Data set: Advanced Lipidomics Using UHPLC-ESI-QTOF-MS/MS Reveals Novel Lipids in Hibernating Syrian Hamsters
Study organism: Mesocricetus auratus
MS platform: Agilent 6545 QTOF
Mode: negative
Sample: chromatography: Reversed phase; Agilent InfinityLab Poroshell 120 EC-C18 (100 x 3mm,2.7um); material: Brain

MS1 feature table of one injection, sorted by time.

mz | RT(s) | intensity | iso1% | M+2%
780.635 | 691 | 3.6e3 | 52 | 17
822.578 | 691 | 2.0e3 | - | -
1635.232 | 691 | 1.3e3 | 62 | 21
800.541 | 691 | 8.0e2 | - | -
677.571 | 691 | 7.8e2 | - | -
932.647 | 691 | 2.5e3 | 50 | 25
876.572 | 691 | 2.2e3 | 45 | 21
922.659 | 691 | 1.2e3 | 47 | -
824.580 | 691 | 1.1e3 | 42 | -
739.565 | 691 | 9.2e2 | 62 | -
866.650 | 691 | 8.6e2 | - | -
1070.639 | 691 | 7.7e2 | 45 | -
651.521 | 691 | 3.6e3 | 44 | -
850.600 | 691 | 1.0e3 | 46 | -
944.601 | 691 | 8.5e2 | - | -
1634.228 | 692 | 1.5e3 | - | -
783.515 | 692 | 9.6e2 | 59 | -
772.584 | 692 | 9.3e2 | - | -
958.575 | 692 | 7.2e2 | 59 | -
843.595 | 693 | 3.2e3 | - | -
1174.633 | 693 | 1.3e3 | - | -
950.606 | 693 | 7.6e2 | - | -
878.638 | 693 | 3.6e3 | 60 | -
1093.633 | 693 | 2.5e3 | 36 | -
904.654 | 693 | 1.4e3 | 49 | -
865.577 | 693 | 9.9e2 | - | -
829.599 | 693 | 8.0e2 | - | -
751.564 | 693 | 7.6e2 | - | -
213.185 | 693 | 6.3e2 | - | -
818.580 | 694 | 1.6e3 | 47 | -
519.278 | 694 | 1.1e3 | 49 | -
1175.635 | 694 | 8.9e2 | 47 | -
887.500 | 694 | 8.7e2 | - | -
1036.639 | 694 | 9.0e2 | 77 | -
676.587 | 694 | 3.8e3 | 42 | 13
954.639 | 694 | 2.5e3 | 57 | -
460.330 | 694 | 1.9e3 | 27 | -
685.572 | 694 | 6.5e2 | - | -
869.671 | 694 | 1.8e3 | - | -
800.599 | 694 | 8.6e2 | - | -
82.977 | 694 | 6.0e2 | - | -
854.633 | 695 | 2.2e3 | 48 | -
1018.638 | 695 | 1.3e3 | 53 | -
936.636 | 695 | 9.8e2 | 69 | -
110.992 | 695 | 6.2e2 | - | -
932.614 | 696 | 2.4e3 | 56 | -
996.656 | 696 | 2.1e3 | 63 | 33
904.582 | 696 | 1.9e3 | 71 | -
1518.190 | 696 | 1.7e3 | 92 | 42
99.971 | 696 | 1.7e3 | - | -
403.264 | 696 | 8.8e2 | - | -
900.690 | 696 | 8.7e2 | 64 | -
1050.820 | 696 | 8.3e2 | 59 | -
1056.899 | 696 | 8.3e2 | 78 | -
1072.565 | 696 | 8.1e2 | - | -
1064.836 | 696 | 6.5e2 | 56 | -
743.559 | 696 | 2.4e3 | - | -
751.551 | 696 | 2.3e3 | - | -
912.640 | 696 | 1.9e3 | - | -
990.563 | 696 | 1.9e3 | 40 | -
829.565 | 696 | 1.6e3 | - | -
383.316 | 696 | 8.8e2 | - | -
679.561 | 696 | 7.3e2 | - | -
171.138 | 696 | 6.8e2 | - | -
877.607 | 697 | 3.9e3 | 58 | -
940.669 | 697 | 2.6e3 | - | -
714.543 | 697 | 2.5e3 | 51 | -
737.593 | 697 | 1.8e3 | - | -
1054.644 | 697 | 1.6e3 | - | -
1022.672 | 697 | 9.8e2 | - | -
425.426 | 697 | 6.7e2 | - | -
1044.651 | 697 | 6.6e2 | - | -
962.648 | 697 | 6.6e2 | - | -
294.179 | 697 | 6.3e2 | - | -
806.651 | 698 | 3.9e3 | 45 | -
769.574 | 698 | 2.8e3 | - | -
680.544 | 698 | 2.5e3 | - | -
566.551 | 698 | 2.2e3 | - | -
602.528 | 698 | 2.2e3 | - | -
864.573 | 698 | 1.8e3 | - | -
681.539 | 698 | 1.4e3 | - | -
884.664 | 698 | 1.4e3 | 77 | -
948.674 | 698 | 1.3e3 | - | -
411.347 | 698 | 1.2e3 | - | -
934.577 | 698 | 1.2e3 | - | -
966.632 | 698 | 9.4e2 | - | -
487.255 | 698 | 8.0e2 | - | -
938.600 | 698 | 7.9e2 | - | -
959.631 | 698 | 7.0e2 | - | -
299.258 | 698 | 6.8e2 | - | -
926.653 | 699 | 3.4e3 | 66 | -
466.309 | 699 | 2.9e3 | - | -
896.659 | 699 | 2.7e3 | 52 | -
942.598 | 699 | 1.8e3 | 56 | -
799.597 | 699 | 1.7e3 | - | -
944.611 | 699 | 1.4e3 | 49 | -
551.485 | 699 | 1.4e3 | - | -
899.627 | 699 | 1.1e3 | - | -
1009.663 | 699 | 6.6e2 | - | -
1090.850 | 699 | 6.4e2 | - | -
779.571 | 700 | 2.3e3 | - | -
970.628 | 700 | 2.1e3 | 73 | -
395.313 | 700 | 2.0e3 | 31 | -
855.581 | 700 | 2.0e3 | 63 | -
1034.672 | 700 | 1.9e3 | 76 | -
397.331 | 700 | 1.8e3 | 34 | -
825.619 | 700 | 1.4e3 | - | -
741.588 | 700 | 1.0e3 | - | -
499.274 | 700 | 1.0e3 | - | -
740.560 | 700 | 9.5e2 | - | -
312.298 | 700 | 8.7e2 | - | -
485.259 | 700 | 7.3e2 | - | -
405.285 | 700 | 7.2e2 | - | -
183.005 | 700 | 6.3e2 | - | -
901.663 | 701 | 2.0e3 | - | -
702.604 | 701 | 1.4e3 | - | -
699.587 | 701 | 1.2e3 | - | -
983.664 | 701 | 1.2e3 | - | -
797.569 | 701 | 8.8e2 | - | -
946.577 | 701 | 8.4e2 | 61 | -
520.352 | 701 | 5.8e2 | - | -
916.619 | 702 | 3.2e3 | 67 | -
884.682 | 702 | 3.1e3 | 50 | -
670.597 | 702 | 2.8e3 | 49 | -
285.270 | 702 | 2.3e3 | - | -
269.248 | 702 | 2.1e3 | - | -
838.557 | 702 | 2.0e3 | 55 | -
703.573 | 702 | 1.9e3 | 47 | 34
677.539 | 702 | 1.6e3 | 59 | -
827.624 | 702 | 1.5e3 | - | -
673.572 | 702 | 1.3e3 | - | -
919.627 | 702 | 1.2e3 | - | -
639.520 | 702 | 1.1e3 | - | -
601.342 | 702 | 8.3e2 | - | -
501.271 | 702 | 7.6e2 | - | -
522.277 | 702 | 6.6e2 | - | -
426.366 | 702 | 6.2e2 | - | -
876.568 | 702 | 6.1e2 | - | -
614.528 | 703 | 3.6e3 | 59 | 36
652.587 | 703 | 3.0e3 | 48 | -
692.546 | 703 | 3.0e3 | 68 | -
782.650 | 703 | 2.7e3 | 50 | -
387.025 | 703 | 2.6e3 | - | -
470.280 | 703 | 2.5e3 | 36 | -
888.587 | 703 | 2.2e3 | - | -
578.550 | 703 | 2.1e3 | - | -
934.664 | 703 | 1.6e3 | 57 | -
924.672 | 703 | 1.6e3 | - | -
441.262 | 703 | 1.5e3 | 35 | 82
511.017 | 703 | 1.4e3 | - | -
889.690 | 703 | 1.2e3 | - | -
981.665 | 703 | 1.1e3 | - | -
691.553 | 703 | 9.7e2 | - | -
724.580 | 703 | 9.1e2 | - | -
920.560 | 703 | 9.0e2 | 56 | -
689.555 | 703 | 8.8e2 | 60 | -
655.561 | 703 | 7.2e2 | - | -
419.239 | 703 | 6.8e2 | - | -
139.023 | 703 | 6.6e2 | - | -
394.317 | 703 | 6.4e2 | - | -
663.523 | 703 | 6.4e2 | - | -
253.082 | 703 | 6.0e2 | - | -
974.656 | 704 | 3.7e3 | 54 | 20
608.562 | 704 | 3.4e3 | - | -
671.557 | 704 | 3.0e3 | 51 | -
918.668 | 704 | 2.9e3 | - | -
668.582 | 704 | 2.7e3 | - | -
469.028 | 704 | 2.1e3 | - | -
880.647 | 704 | 2.1e3 | - | -
1056.655 | 704 | 2.0e3 | 56 | -
644.538 | 704 | 1.7e3 | - | -
347.011 | 704 | 1.6e3 | - | -
796.573 | 704 | 1.1e3 | - | -
593.020 | 704 | 9.8e2 | - | -
457.276 | 704 | 7.7e2 | - | -
793.560 | 706 | 3.5e3 | 54 | -
213.058 | 706 | 2.8e3 | - | -
697.571 | 706 | 1.8e3 | - | -
694.597 | 706 | 1.6e3 | 45 | -
635.580 | 706 | 1.4e3 | - | -
519.349 | 706 | 1.2e3 | - | -
700.481 | 706 | 6.7e2 | - | -
143.991 | 706 | 6.0e2 | - | -
905.660 | 707 | 2.1e3 | - | -
305.022 | 707 | 2.1e3 | - | -
804.610 | 707 | 1.8e3 | - | -
936.674 | 707 | 1.7e3 | - | -
325.311 | 707 | 1.1e3 | - | -
369.301 | 707 | 9.6e2 | - | -
297.279 | 707 | 9.5e2 | - | -
783.597 | 707 | 9.3e2 | - | -
429.013 | 707 | 7.3e2 | - | -
447.269 | 707 | 6.7e2 | - | -
306.218 | 707 | 6.2e2 | - | -
667.563 | 708 | 2.4e3 | - | -
970.716 | 708 | 2.2e3 | 65 | -
521.274 | 708 | 2.0e3 | - | -
411.277 | 708 | 1.7e3 | - | -
223.021 | 708 | 1.3e3 | - | -
482.298 | 708 | 1.3e3 | - | -
119.924 | 708 | 7.1e2 | - | -
311.295 | 709 | 3.8e3 | - | -
847.668 | 709 | 2.5e3 | - | -
599.345 | 709 | 1.4e3 | - | -
699.479 | 709 | 1.3e3 | - | -
758.576 | 709 | 8.0e2 | - | -
425.363 | 710 | 1.8e3 | - | -
928.669 | 710 | 1.7e3 | - | -
439.379 | 710 | 1.4e3 | - | -
806.628 | 710 | 1.4e3 | 52 | -
944.698 | 710 | 6.0e2 | - | -
930.597 | 711 | 3.5e3 | 83 | -
910.678 | 711 | 3.5e3 | - | -
1082.915 | 711 | 3.3e3 | 62 | -
1102.852 | 711 | 3.0e3 | 70 | 64
1150.852 | 711 | 2.7e3 | - | -
898.676 | 711 | 2.4e3 | - | -
1081.904 | 711 | 2.2e3 | - | -
1138.848 | 711 | 2.1e3 | - | -
1130.884 | 711 | 2.0e3 | - | -
1117.872 | 711 | 1.8e3 | - | -
904.589 | 711 | 1.5e3 | - | -
956.702 | 711 | 1.3e3 | - | -
982.655 | 711 | 1.0e3 | - | -
878.576 | 711 | 9.2e2 | - | -
962.650 | 712 | 2.0e3 | 54 | -
610.577 | 712 | 1.8e3 | - | -
640.586 | 712 | 1.7e3 | - | -
983.019 | 712 | 1.2e3 | - | -
914.687 | 712 | 9.7e2 | - | -
944.592 | 712 | 9.3e2 | - | -
832.642 | 713 | 3.9e3 | 59 | -
918.669 | 713 | 3.0e3 | - | -
1070.670 | 713 | 2.8e3 | 85 | -
1023.676 | 713 | 2.4e3 | 33 | -
1044.654 | 713 | 1.9e3 | 68 | -
523.330 | 713 | 1.9e3 | 45 | 26
830.672 | 713 | 1.7e3 | - | -
415.306 | 713 | 1.6e3 | - | -
713.604 | 713 | 1.5e3 | - | -
822.602 | 713 | 1.5e3 | - | -
523.367 | 713 | 1.4e3 | 37 | -
389.291 | 713 | 1.4e3 | - | -
944.642 | 713 | 1.0e3 | - | -
420.304 | 713 | 8.8e2 | - | -
600.347 | 713 | 6.6e2 | - | -
212.063 | 713 | 6.0e2 | - | -
419.301 | 714 | 1.8e3 | - | -
319.231 | 714 | 1.5e3 | - | -
857.688 | 714 | 1.4e3 | - | -
856.606 | 714 | 1.2e3 | 63 | -
675.542 | 714 | 1.2e3 | - | -
696.613 | 714 | 1.0e3 | - | -
943.638 | 714 | 9.3e2 | - | -
831.595 | 714 | 9.0e2 | - | -
876.838 | 715 | 3.8e3 | - | -
848.807 | 715 | 3.1e3 | - | -
682.582 | 715 | 2.9e3 | - | -
732.576 | 715 | 2.4e3 | 37 | -
618.582 | 715 | 2.2e3 | 46 | -
637.596 | 715 | 9.5e2 | - | -
593.409 | 715 | 8.6e2 | - | -
771.456 | 715 | 7.7e2 | - | -
969.655 | 716 | 3.5e3 | - | -
1092.937 | 716 | 3.4e3 | - | -
211.062 | 716 | 3.2e3 | - | -
822.644 | 716 | 3.0e3 | - | -
941.620 | 716 | 3.0e3 | - | -
893.694 | 716 | 1.7e3 | - | -
769.621 | 716 | 1.2e3 | - | -
897.647 | 716 | 9.5e2 | - | -
223.082 | 716 | 7.0e2 | - | -
809.584 | 716 | 7.0e2 | - | -
339.326 | 717 | 2.4e3 | 27 | -
709.562 | 717 | 1.3e3 | - | -
667.514 | 717 | 1.1e3 | - | -
684.612 | 717 | 1.0e3 | - | -
292.202 | 717 | 7.5e2 | - | -
742.574 | 718 | 3.7e3 | 41 | -
956.658 | 718 | 3.3e3 | 61 | 50
1050.700 | 718 | 2.4e3 | - | -
710.627 | 718 | 1.8e3 | 51 | -
990.681 | 718 | 1.6e3 | - | -
910.698 | 718 | 1.4e3 | - | -
854.589 | 718 | 1.4e3 | 61 | -
880.597 | 718 | 1.3e3 | - | -
1106.877 | 718 | 1.3e3 | - | -
738.597 | 718 | 8.2e2 | - | -
900.677 | 719 | 3.4e3 | - | -
780.590 | 719 | 3.1e3 | 43 | -
1058.671 | 719 | 2.5e3 | - | -
765.624 | 719 | 2.1e3 | 42 | -
779.590 | 719 | 1.8e3 | - | -
453.394 | 719 | 1.6e3 | - | -
768.592 | 719 | 1.5e3 | - | -
467.410 | 719 | 1.5e3 | - | -
930.642 | 719 | 1.4e3 | - | -
681.530 | 719 | 1.4e3 | 48 | -
912.698 | 719 | 1.4e3 | - | -
920.681 | 719 | 1.4e3 | 69 | -
1038.661 | 719 | 1.2e3 | 68 | -
930.691 | 719 | 7.2e2 | - | -
621.473 | 720 | 2.7e3 | 47 | -
481.426 | 720 | 2.0e3 | - | -
855.655 | 720 | 1.4e3 | - | -
751.607 | 720 | 9.8e2 | - | -
423.297 | 720 | 8.3e2 | - | -
641.535 | 720 | 7.4e2 | - | -
710.566 | 720 | 6.9e2 | - | -
294.179 | 720 | 6.3e2 | - | -
667.550 | 722 | 3.6e3 | - | -
353.342 | 722 | 2.3e3 | 28 | -
595.541 | 722 | 2.1e3 | 47 | -
683.592 | 722 | 2.0e3 | 41 | -
708.582 | 722 | 1.9e3 | - | -
695.546 | 722 | 1.8e3 | 44 | -
892.601 | 722 | 1.8e3 | - | -
830.587 | 722 | 1.7e3 | - | -
658.579 | 722 | 1.5e3 | - | -
945.655 | 722 | 1.4e3 | - | -
509.457 | 722 | 1.1e3 | - | -
613.361 | 722 | 8.7e2 | - | -
907.658 | 722 | 7.9e2 | - | -
690.604 | 722 | 6.9e2 | - | -
727.618 | 723 | 3.3e3 | 35 | -
522.370 | 723 | 3.1e3 | - | -
287.993 | 723 | 1.7e3 | - | -
866.591 | 723 | 1.7e3 | 70 | -
983.015 | 723 | 1.5e3 | - | -
523.472 | 723 | 9.2e2 | - | -
984.740 | 723 | 8.4e2 | - | -
551.503 | 723 | 8.1e2 | - | -
713.432 | 723 | 7.0e2 | - | -
670.579 | 724 | 3.5e3 | - | -
605.478 | 724 | 1.2e3 | - | -
796.569 | 724 | 1.0e3 | - | -
495.441 | 724 | 1.0e3 | - | -
948.591 | 724 | 9.5e2 | - | -
797.566 | 724 | 8.8e2 | - | -
593.550 | 724 | 8.5e2 | - | -
1062.017 | 724 | 8.2e2 | - | -
998.746 | 724 | 8.1e2 | - | -
1038.709 | 725 | 2.6e3 | 49 | -
293.177 | 725 | 2.6e3 | - | -
382.377 | 725 | 1.2e3 | - | -
928.670 | 726 | 3.8e3 | - | -
718.634 | 726 | 3.7e3 | 42 | -
840.692 | 726 | 2.7e3 | - | -
1002.599 | 726 | 2.2e3 | 51 | -
994.716 | 726 | 2.0e3 | - | -
687.556 | 726 | 1.9e3 | - | -
723.577 | 726 | 1.6e3 | - | -
1060.683 | 726 | 1.2e3 | - | -
967.690 | 726 | 1.2e3 | - | -
817.640 | 726 | 1.1e3 | - | -
730.577 | 726 | 1.1e3 | - | -
904.694 | 726 | 6.3e2 | - | -
946.618 | 727 | 2.2e3 | - | -
1104.869 | 727 | 2.2e3 | - | -
737.593 | 727 | 1.5e3 | - | -
493.338 | 727 | 1.2e3 | - | -
482.428 | 727 | 7.6e2 | - | -
1154.688 | 728 | 1.7e3 | - | -
845.610 | 728 | 1.3e3 | - | -
450.330 | 728 | 1.1e3 | - | -
537.488 | 728 | 9.9e2 | - | -
1084.601 | 728 | 9.5e2 | - | -
639.556 | 728 | 8.9e2 | - | -
789.627 | 728 | 6.2e2 | - | -
291.199 | 729 | 3.5e3 | - | -
305.215 | 729 | 2.8e3 | - | -
861.678 | 729 | 2.8e3 | - | -
834.658 | 729 | 2.6e3 | - | -
433.318 | 729 | 6.8e2 | - | -
924.674 | 730 | 3.4e3 | 52 | -
417.322 | 730 | 2.2e3 | 34 | -
365.267 | 730 | 2.2e3 | - | -
1004.766 | 730 | 1.7e3 | - | -
309.279 | 730 | 1.1e3 | - | -
930.884 | 731 | 3.7e3 | 61 | -
1034.708 | 731 | 2.9e3 | - | -
902.853 | 731 | 2.8e3 | 78 | -
620.598 | 731 | 2.1e3 | - | -
726.539 | 731 | 1.9e3 | - | -
664.624 | 731 | 1.8e3 | 37 | -
924.805 | 731 | 1.7e3 | 52 | -
158.975 | 731 | 1.5e3 | - | -
1006.783 | 731 | 1.5e3 | - | -
738.658 | 731 | 1.1e3 | - | -
130.943 | 731 | 8.9e2 | - | -
715.616 | 731 | 7.7e2 | - | -
734.591 | 732 | 3.5e3 | - | -
712.638 | 732 | 2.8e3 | 44 | -
736.646 | 732 | 1.6e3 | - | -
793.656 | 732 | 1.5e3 | - | -
938.821 | 732 | 1.3e3 | - | -
745.631 | 732 | 1.3e3 | - | -
972.804 | 732 | 1.2e3 | - | -
746.640 | 732 | 1.2e3 | - | -
704.621 | 732 | 1.0e3 | - | -
